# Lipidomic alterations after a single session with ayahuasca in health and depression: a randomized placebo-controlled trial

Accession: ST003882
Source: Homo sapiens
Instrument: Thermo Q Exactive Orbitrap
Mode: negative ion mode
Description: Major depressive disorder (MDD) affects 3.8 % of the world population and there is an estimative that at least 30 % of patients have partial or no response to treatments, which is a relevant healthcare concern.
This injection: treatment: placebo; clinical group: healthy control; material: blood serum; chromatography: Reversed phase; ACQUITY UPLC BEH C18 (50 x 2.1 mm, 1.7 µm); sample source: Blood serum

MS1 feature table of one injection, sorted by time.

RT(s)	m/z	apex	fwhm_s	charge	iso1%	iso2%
40	534.8203	7.5e4	10	-	-	-
40	209.9690	4.0e5	12	-	-	-
40	205.9891	1.3e5	4	-	-	-
41	474.8537	1.7e5	14	1	33	-
41	240.0187	1.4e5	4	-	-	-
41	336.0399	1.3e5	4	-	-	-
41	289.0024	8.7e4	4	-	-	-
41	481.0444	8.6e4	4	-	-	-
42	376.8911	1.0e5	15	-	-	-
42	256.9579	9.3e4	19	-	-	-
43	414.8869	2.9e5	10	-	-	-
43	418.9128	9.3e4	8	-	-	-
43	141.0226	2.3e5	9	-	-	-
44	125.9001	2.1e5	21	-	-	-
44	140.9128	1.9e5	18	-	-	-
44	350.8499	1.1e5	15	-	-	-
45	192.9585	3.1e5	5	-	-	-
45	136.8630	2.2e5	4	-	-	-
45	246.9470	2.2e5	5	-	-	-
45	269.9013	2.0e5	5	-	-	-
45	387.1659	1.2e5	3	-	-	-
45	317.1242	1.2e5	7	-	-	-
45	274.8969	1.2e5	5	-	-	-
45	431.2285	1.0e5	12	-	-	-
45	115.0037	4.5e5	4	-	-	-
45	134.8651	4.4e5	4	-	-	-
45	216.9092	4.3e5	3	-	-	-
45	133.9917	4.1e5	3	-	-	-
45	259.0279	3.9e5	4	-	-	-
45	188.0352	3.7e5	5	-	-	-
45	203.0021	3.7e5	4	-	-	-
45	260.8730	3.5e5	4	-	-	-
45	525.0704	3.3e5	3	-	-	-
45	254.8823	3.2e5	3	-	-	-
45	318.8316	3.0e5	4	-	-	-
45	169.8340	3.0e5	4	-	-	-
45	198.9626	2.9e5	4	-	-	-
45	173.0818	2.8e5	4	-	-	-
45	545.3002	2.7e5	3	-	-	-
45	294.8148	2.7e5	4	-	-	-
45	117.0194	2.7e5	6	-	-	-
45	605.9006	2.7e5	3	-	-	-
45	159.0299	2.7e5	4	-	-	-
45	425.0533	2.4e5	6	-	-	-
45	302.9995	2.2e5	3	-	-	-
45	252.8840	2.1e5	3	-	-	-
45	698.9583	2.1e5	3	-	-	-
45	430.9907	2.1e5	6	-	-	-
45	167.8366	2.1e5	4	-	-	-
45	194.9276	2.1e5	3	-	-	-
45	181.0002	2.1e5	3	-	-	-
45	153.0193	1.9e5	6	-	-	-
45	677.9572	1.8e5	3	-	-	-
45	659.3758	1.7e5	3	-	-	-
45	273.0977	1.6e5	5	-	-	-
45	178.8975	1.6e5	3	-	-	-
45	243.0872	1.6e5	7	-	-	-
45	230.9164	1.5e5	6	-	-	-
45	359.1712	1.4e5	17	-	-	-
45	361.9211	1.4e5	4	-	-	-
45	314.9687	1.3e5	3	-	-	-
45	290.8834	1.3e5	11	-	-	-
45	259.0825	1.2e5	6	-	-	-
45	213.1132	1.2e5	12	-	-	-
45	443.2433	1.0e5	3	-	-	-
45	248.0800	9.4e4	23	-	-	-
45	219.0072	8.5e4	28	-	-	-
45	323.0207	8.2e4	4	-	-	-
45	112.0016	7.3e4	27	-	-	-
46	282.9711	4.6e5	6	-	-	-
46	131.0350	3.9e5	5	-	-	-
46	234.8593	3.8e5	4	-	-	-
46	199.0070	3.7e5	4	-	-	-
46	201.1132	3.7e5	6	-	-	-
46	256.9199	3.5e5	4	-	-	-
46	255.0874	3.3e5	4	-	-	-
46	307.0827	3.2e5	3	-	-	-
46	236.8564	3.0e5	3	-	-	-
46	140.9864	2.9e5	4	-	-	-
46	245.1029	2.9e5	4	-	-	-
46	147.0298	2.8e5	6	-	-	-
46	173.0455	2.7e5	5	-	-	-
46	601.3231	2.6e5	4	-	-	-
46	221.0101	2.6e5	4	-	-	-
46	156.9156	2.6e5	4	-	-	-
46	457.0516	2.6e5	3	-	-	-
46	593.1301	2.5e5	3	-	-	-
46	352.7735	2.3e5	3	-	-	-
46	251.9811	2.2e5	6	-	-	-
46	238.8914	2.2e5	4	-	-	-
46	376.7905	2.1e5	3	-	-	-
46	292.8178	2.1e5	3	-	-	-
46	157.0505	2.1e5	5	-	-	-
46	229.1080	1.8e5	4	-	-	-
46	137.0244	1.8e5	7	-	-	-
46	189.0403	1.7e5	4	-	-	-
46	198.9756	1.5e5	5	-	-	-
46	413.2004	1.4e5	3	-	-	-
46	427.0501	1.4e5	6	-	-	-
46	122.0329	1.3e5	9	-	-	-
